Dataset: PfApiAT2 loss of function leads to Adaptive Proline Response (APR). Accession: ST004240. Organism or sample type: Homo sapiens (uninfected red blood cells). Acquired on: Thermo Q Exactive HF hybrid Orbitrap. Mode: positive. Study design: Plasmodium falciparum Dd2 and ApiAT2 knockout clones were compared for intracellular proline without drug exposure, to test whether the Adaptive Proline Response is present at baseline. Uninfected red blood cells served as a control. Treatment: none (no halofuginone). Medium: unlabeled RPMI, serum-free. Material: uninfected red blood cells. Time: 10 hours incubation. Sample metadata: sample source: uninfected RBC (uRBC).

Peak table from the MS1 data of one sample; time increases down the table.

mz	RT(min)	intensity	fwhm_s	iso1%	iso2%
187.219	11.41	2.7e5	2	-	-
149.023	11.41	3.2e5	163	-	-
146.159	11.41	2.3e5	8	-	-
184.073	11.43	1.8e6	20	-	-
107.070	11.46	3.6e5	78	-	-
118.086	11.48	1.6e6	9	-	-
118.065	11.48	6.5e5	30	-	-
124.087	11.48	5.3e5	14	9	-
215.148	11.48	4.6e5	6	21	-
147.162	11.49	3.9e5	32	-	-
75.100	11.50	1.2e6	5	-	-
187.219	11.50	3.0e5	6	-	-
214.647	11.50	2.0e6	6	-	-
428.286	11.50	2.3e5	5	-	-
161.165	11.51	5.1e5	11	11	-
146.159	11.51	2.3e5	7	-	-
186.214	11.52	5.8e5	10	-	-
102.128	11.54	2.0e6	2	-	-
129.139	11.54	2.8e6	2	8	-
72.081	11.56	8.7e5	4	-	-
124.087	11.56	5.1e5	18	8	-
216.096	11.57	2.3e5	8	-	-
75.100	11.58	1.2e6	3	-	-
422.629	11.58	2.2e5	15	-	-
112.112	11.58	5.6e5	21	-	-
187.218	11.58	2.9e5	2	-	-
214.079	11.60	3.7e5	17	-	-
186.214	11.61	5.9e5	7	-	-
129.139	11.61	2.4e6	2	-	-
187.218	11.61	2.4e5	3	-	-
179.627	11.62	2.2e5	2	-	-
179.119	11.64	3.2e5	4	-	-
160.023	11.64	3.8e5	288	-	-
72.081	11.65	6.7e5	2	-	-
72.081	11.67	7.2e5	2	-	-
102.128	11.67	1.9e6	11	-	-
118.065	11.68	6.2e5	7	-	-
228.170	11.68	3.3e5	5	-	-
229.154	11.68	6.0e5	5	13	-
340.222	11.68	2.8e5	5	34	-
147.612	11.69	4.3e5	5	-	-
187.219	11.69	3.0e5	6	-	-
72.081	11.69	6.4e5	1	-	-
170.123	11.70	3.3e5	6	26	-
141.958	11.74	7.0e5	12	6	-
422.128	11.74	4.7e5	34	-	-
243.157	11.74	4.4e5	6	-	-
187.218	11.74	2.5e5	3	-	-
129.139	11.75	2.3e6	7	-	-
118.086	11.75	1.5e6	10	-	-
186.213	11.75	5.9e5	11	-	-
102.128	11.78	2.0e6	2	-	-
125.986	11.78	1.0e6	35	-	-
186.213	11.78	6.6e5	4	-	-
118.086	11.79	1.5e6	4	-	-
118.065	11.79	6.2e5	7	-	-
129.139	11.81	2.1e6	10	-	-
187.219	11.81	2.4e5	3	-	-
186.213	11.82	5.2e5	6	-	-
124.087	11.83	4.4e5	3	-	-
102.128	11.84	1.9e6	3	-	-
187.218	11.85	2.5e5	1	-	-
186.213	11.87	5.9e5	10	-	-
457.168	11.87	3.1e5	4	-	-
102.128	11.88	1.9e6	5	-	-
118.086	11.89	1.5e6	3	-	-
186.214	11.89	6.0e5	2	-	-
229.087	11.89	3.4e5	5	24	-
187.218	11.90	2.7e5	3	-	-
118.065	11.93	6.3e5	7	-	-
141.958	11.96	7.1e5	13	4	-
187.219	11.96	2.5e5	4	-	-
112.112	11.96	4.4e5	18	-	-
124.087	11.98	4.5e5	4	-	-
72.081	11.99	6.1e5	3	-	-
214.079	11.99	3.6e5	21	-	-
102.128	12.03	1.9e6	7	-	-
84.960	12.03	4.8e5	18	-	-
124.087	12.03	3.9e5	1	-	-
118.065	12.03	5.8e5	6	-	-
186.213	12.04	6.0e5	10	-	-
473.119	12.04	4.6e5	7	-	-
794.116	12.05	2.4e5	5	-	-
793.973	12.05	2.5e5	3	-	-
102.128	12.08	1.8e6	2	-	-
72.081	12.08	6.7e5	11	-	-
118.086	12.08	1.6e6	35	-	-
186.230	12.08	6.5e5	199	-	-
186.213	12.10	5.5e5	5	-	-
129.139	12.11	1.8e6	3	-	-
186.213	12.12	5.9e5	7	-	-
124.087	12.12	4.0e5	2	-	-
187.219	12.12	3.1e5	4	-	-
102.128	12.12	1.8e6	4	-	-
214.079	12.14	3.4e5	17	-	-
129.139	12.15	1.7e6	2	-	-
187.219	12.15	2.6e5	3	-	-
104.107	12.16	4.0e5	5	-	-
118.065	12.17	6.5e5	7	-	-
129.139	12.18	1.8e6	11	-	-
102.128	12.19	1.7e6	3	-	-
118.065	12.19	6.0e5	3	-	-
187.219	12.22	2.9e5	4	-	-
102.128	12.23	1.8e6	5	-	-
186.213	12.23	5.7e5	9	-	-
124.087	12.24	4.6e5	10	-	-
118.065	12.26	5.8e5	2	-	-
187.219	12.28	2.3e5	2	-	-
83.060	12.29	3.1e5	7	-	-
118.065	12.29	6.0e5	2	-	-
186.213	12.30	6.0e5	14	-	-
102.128	12.31	1.7e6	1	-	-
187.219	12.31	2.7e5	1	-	-
141.958	12.32	7.5e5	13	-	-
124.087	12.32	4.0e5	5	-	-
163.133	12.34	1.6e6	45	-	-
102.128	12.36	1.8e6	4	-	-
72.081	12.36	5.8e5	6	-	-
84.960	12.36	4.5e5	18	-	-
129.139	12.36	1.7e6	9	-	-
125.986	12.36	1.1e6	7	-	-
118.065	12.36	5.8e5	5	-	-
296.045	12.36	3.2e5	125	-	-
187.219	12.38	2.6e5	5	-	-
102.128	12.39	1.7e6	1	-	-
125.986	12.39	9.9e5	85	-	-
124.087	12.40	3.8e5	2	-	-
187.219	12.40	2.6e5	2	-	-
214.100	12.41	3.4e5	34	-	-
214.079	12.42	3.7e5	14	-	-
102.128	12.43	1.7e6	3	-	-
186.214	12.43	5.7e5	9	-	-
102.128	12.45	1.6e6	2	-	-
72.081	12.46	5.3e5	8	6	-
187.219	12.46	2.4e5	3	-	-
186.213	12.47	5.9e5	7	-	-
84.960	12.47	4.1e5	3	-	-
124.087	12.48	4.0e5	6	-	-
187.219	12.49	2.5e5	2	-	-
214.100	12.49	3.6e5	16	-	-
144.982	12.49	4.0e5	24	-	-
118.065	12.51	5.8e5	9	-	-
102.128	12.52	1.7e6	5	-	-
84.960	12.52	4.5e5	20	-	-
124.087	12.52	3.7e5	3	10	-
187.219	12.53	2.8e5	5	-	-
186.214	12.53	6.1e5	7	-	-
72.081	12.54	5.2e5	6	-	-
129.139	12.55	1.6e6	4	-	-
75.100	12.55	1.2e6	7	-	-
102.128	12.55	1.6e6	3	-	-
186.213	12.57	5.6e5	11	-	-
118.065	12.57	5.8e5	11	-	-
118.086	12.57	1.5e6	4	-	-
124.087	12.57	3.5e5	3	-	-
163.133	12.59	1.6e6	16	-	-
214.079	12.59	3.6e5	19	-	-
83.060	12.60	3.0e5	37	-	-
112.112	12.61	3.3e5	11	-	-
124.087	12.62	3.7e5	2	-	-
102.128	12.63	1.6e6	4	-	-
187.219	12.65	2.7e5	6	-	-
124.087	12.66	4.0e5	4	8	-
186.213	12.68	5.3e5	5	-	-
102.128	12.68	1.6e6	3	-	-
186.214	12.68	5.7e5	5	-	-
72.081	12.68	4.5e5	10	-	-
187.218	12.68	2.5e5	1	-	-
118.086	12.69	1.4e6	7	-	-
129.139	12.71	1.3e6	2	-	-
187.218	12.71	2.2e5	2	-	-
102.128	12.72	1.4e6	1	-	-
102.128	12.73	1.4e6	2	-	-
186.213	12.74	5.8e5	7	-	-
129.139	12.74	8.3e5	2	-	-
684.280	12.75	2.3e5	3	-	-
102.128	12.76	1.4e6	4	-	-
186.230	12.76	3.9e5	5	-	-
760.978	12.76	3.2e5	2	-	-
760.310	12.76	7.6e5	7	-	-
214.100	12.76	2.3e5	3	-	-
684.480	12.77	4.5e5	4	-	-
760.199	12.78	5.2e5	6	203	-
684.781	12.78	3.1e5	3	-	-
762.864	12.78	2.9e5	2	-	-
760.422	12.78	1.0e6	7	-	-
760.644	12.79	8.7e5	7	-	-
684.580	12.79	5.1e5	4	-	-
214.081	12.80	3.5e5	9	-	-
684.881	12.80	2.4e5	1	-	-
187.219	12.80	2.4e5	6	-	-
118.086	12.81	9.8e5	3	-	-
214.100	12.81	2.6e5	2	-	-
760.756	12.81	7.9e5	4	-	-
684.380	12.81	3.1e5	3	-	-
684.681	12.82	4.2e5	6	-	-
124.087	12.82	3.1e5	5	-	-
129.139	12.83	8.7e5	5	-	-
186.214	12.83	5.7e5	6	-	-
141.958	12.84	8.3e5	29	-	-
118.086	12.85	1.1e6	3	-	-
129.139	12.86	1.1e6	2	-	-
187.219	12.88	2.4e5	4	-	-
163.133	12.89	1.5e6	7	-	-
129.139	12.89	1.3e6	2	-	-
186.213	12.89	5.2e5	5	-	-
84.960	12.90	4.2e5	5	-	-
118.065	12.91	6.3e5	8	-	-
214.100	12.92	3.8e5	88	-	-
129.139	12.93	1.3e6	2	-	-
118.086	12.93	1.4e6	8	-	-
124.087	12.93	3.5e5	8	9	-
186.213	12.94	5.5e5	6	-	-
72.081	12.94	4.6e5	27	-	-
187.219	12.95	2.8e5	6	-	-
102.128	12.96	1.5e6	7	-	-
102.128	12.98	1.5e6	1	-	-
75.100	12.98	1.1e6	2	-	-
141.958	12.99	8.1e5	13	-	-
186.213	12.99	5.7e5	3	8	-
129.139	13.00	1.2e6	3	-	-
118.065	13.02	6.1e5	17	-	-
186.213	13.02	5.9e5	7	-	-
124.087	13.02	3.2e5	3	-	-
124.087	13.04	3.6e5	2	-	-
118.086	13.08	1.4e6	6	-	-
203.223	13.09	2.6e6	69	12	-
129.139	13.09	1.3e6	9	8	-
187.219	13.09	2.7e5	7	20	-
84.960	13.09	4.3e5	38	-	-
186.214	13.10	5.3e5	3	-	-
124.087	13.10	3.4e5	2	-	-
186.213	13.10	5.7e5	9	-	-
124.087	13.11	3.6e5	9	-	-
83.060	13.12	3.0e5	13	-	-
118.086	13.12	1.4e6	8	-	-
75.100	13.15	9.8e5	1	-	-
186.213	13.16	5.7e5	5	-	-
102.128	13.16	1.7e6	6	-	-
75.100	13.17	1.1e6	2	3	-
75.100	13.19	1.0e6	1	-	-
141.958	13.19	7.8e5	9	5	-
187.218	13.19	2.4e5	1	-	-
129.139	13.19	1.2e6	3	-	-
75.100	13.22	1.0e6	1	-	-
186.232	13.24	4.2e5	8	-	-
187.219	13.24	2.6e5	2	-	-
100.112	13.27	2.4e5	34	-	-
102.128	13.27	1.7e6	5	-	-
186.228	13.27	5.6e5	4	-	-
72.081	13.28	3.8e5	2	-	-
124.087	13.28	3.1e5	6	-	-
118.086	13.28	1.4e6	21	-	-
118.065	13.31	5.6e5	4	-	-
187.219	13.31	2.7e5	5	-	-
72.081	13.33	4.2e5	4	-	-
280.689	13.35	4.3e5	9	-	-
187.219	13.36	2.7e5	3	-	-
129.139	13.37	1.2e6	10	-	-
186.213	13.37	6.5e5	13	-	-
124.087	13.37	2.9e5	2	-	-
187.219	13.39	3.1e5	4	-	-
141.958	13.40	9.0e5	13	-	-
296.045	13.41	3.0e5	65	-	-
124.087	13.41	3.4e5	3	-	-
202.216	13.42	2.5e6	283	-	-
146.154	13.42	2.2e5	117	-	-
141.958	13.43	9.0e5	8	-	-
102.128	13.44	1.6e6	6	-	-
186.213	13.45	6.6e5	7	-	-
118.065	13.45	6.1e5	18	-	-
124.087	13.46	3.3e5	3	-	-
187.219	13.46	3.1e5	2	-	-
186.214	13.46	5.9e5	7	-	-
187.219	13.47	2.3e5	1	-	-
72.081	13.47	3.9e5	7	-	-
124.087	13.49	2.8e5	2	-	-
72.081	13.50	4.0e5	3	-	-
214.079	13.51	3.8e5	61	-	-
187.219	13.51	2.9e5	3	-	-
186.214	13.52	7.5e5	10	-	-
75.100	13.53	1.1e6	6	-	-
129.139	13.59	1.1e6	3	-	-
158.154	13.59	3.5e5	276	11	-
187.219	13.59	2.8e5	6	-	-
102.128	13.59	1.7e6	1	-	-
72.081	13.59	4.6e5	5	-	-
124.087	13.59	3.1e5	6	-	-
83.060	13.59	3.1e5	43	-	-
72.081	13.65	3.9e5	21	-	-
124.087	13.65	3.0e5	2	-	-
186.230	13.65	6.7e5	72	-	-
141.958	13.66	8.7e5	11	5	-
144.982	13.68	5.2e5	48	-	-
84.960	13.69	4.2e5	91	-	-
187.219	13.69	2.7e5	4	-	-
75.100	13.69	1.1e6	4	-	-
118.086	13.70	1.4e6	8	-	-
124.087	13.70	3.2e5	7	-	-
200.201	13.70	2.6e5	69	-	-
187.219	13.73	3.0e5	1	-	-
129.139	13.75	9.6e5	10	-	-
188.228	13.75	7.1e5	278	-	-
75.100	13.77	1.1e6	3	-	-
186.213	13.77	6.9e5	14	-	-
214.079	13.77	3.6e5	5	-	-
187.219	13.77	2.9e5	3	-	-
146.980	13.78	2.4e5	62	-	-
102.128	13.80	1.6e6	5	-	-
118.065	13.82	5.9e5	14	-	-
144.982	13.82	5.0e5	17	-	-
187.219	13.83	3.0e5	3	-	-
100.112	13.83	2.4e5	14	-	-
118.086	13.84	1.3e6	14	-	-
75.100	13.84	1.0e6	1	-	-
102.128	13.85	1.6e6	4	-	-
187.218	13.86	2.3e5	3	-	-
124.087	13.87	3.0e5	6	-	-
186.214	13.89	5.4e5	10	-	-
83.060	13.89	2.8e5	12	-	-
124.087	13.90	2.7e5	12	-	-
797.159	13.91	2.6e5	2	-	-
102.128	13.92	1.4e6	6	-	-
118.065	13.92	5.4e5	3	-	-
75.100	13.95	9.4e5	6	-	-
797.210	13.97	2.3e5	2	-	-
796.948	13.97	4.0e5	1	-	-
118.086	14.01	6.5e5	5	-	-
798.368	14.02	2.3e5	3	-	-
758.249	14.03	4.1e5	2	-	-
721.048	14.03	2.5e5	3	-	-
758.649	14.04	2.7e5	2	-	-
758.749	14.05	2.2e5	2	-	-
688.454	14.06	3.4e5	2	-	-
797.262	14.07	6.8e5	3	-	-
758.598	14.07	2.6e5	2	-	-
798.734	14.07	2.3e5	2	-	-
757.550	14.07	5.5e5	2	-	-
723.333	14.07	2.8e5	1	-	-
798.155	14.07	2.2e5	3	-	-
757.700	14.09	2.6e5	2	-	-
755.049	14.09	2.3e5	3	-	-
658.653	14.09	2.3e5	5	-	-
688.409	14.10	2.5e5	3	45	-
757.098	14.10	9.1e5	4	-	-
755.496	14.11	3.0e5	2	-	-
755.643	14.11	2.5e5	2	-	-
757.248	14.12	1.5e6	7	-	-
759.447	14.12	2.9e5	2	-	-
760.396	14.12	2.4e5	2	-	-
722.140	14.12	2.3e5	4	-	-
658.609	14.12	2.7e5	5	-	-
757.549	14.13	5.0e5	9	-	-
688.727	14.13	3.9e5	2	-	-
798.049	14.13	3.7e5	2	-	-
799.418	14.13	3.0e5	3	-	-
798.468	14.13	2.9e5	2	-	-
796.314	14.13	2.2e5	3	-	-
723.141	14.13	2.2e5	2	-	-
797.156	14.13	1.5e6	10	-	-
754.396	14.13	2.3e5	4	-	-
757.298	14.13	1.3e6	7	-	-
721.381	14.13	8.5e5	4	31	-
688.591	14.13	6.2e5	1	-	-
798.260	14.13	4.4e5	1	-	-
688.454	14.13	3.8e5	3	-	-
722.571	14.13	3.0e5	1	-	-
756.547	14.13	2.4e5	3	-	-
793.942	14.13	2.2e5	2	-	-
757.148	14.14	9.3e5	5	-	-
721.477	14.14	5.6e5	4	-	-
721.095	14.14	4.9e5	1	-	-
798.207	14.14	3.4e5	2	-	-
721.189	14.14	1.0e6	3	-	-
721.238	14.14	8.9e5	5	43	-
757.499	14.14	8.7e5	2	-	-
797.419	14.14	4.0e5	2	-	-
799.207	14.14	3.2e5	2	-	-
759.398	14.14	2.2e5	6	-	-
794.787	14.15	2.3e5	2	38	-
720.664	14.15	2.3e5	5	-	-
797.104	14.15	1.3e6	10	-	-
721.333	14.15	9.8e5	5	-	-
721.428	14.15	6.4e5	4	-	-
721.048	14.15	5.0e5	2	45	-
688.409	14.15	4.3e5	1	-	-
796.259	14.15	3.2e5	5	-	-
721.666	14.15	2.9e5	2	-	-
758.549	14.15	2.7e5	3	-	-
794.418	14.15	2.3e5	2	-	-
796.998	14.16	1.4e6	6	-	-
757.449	14.16	1.0e6	4	-	-
797.262	14.16	9.0e5	8	-	-
757.048	14.16	5.9e5	3	37	-
721.524	14.16	4.8e5	1	-	-
688.364	14.16	3.6e5	2	-	-
796.207	14.16	3.2e5	3	-	-
797.315	14.16	6.5e5	7	-	-
658.566	14.16	3.7e5	1	-	-
688.546	14.17	5.2e5	8	-	-
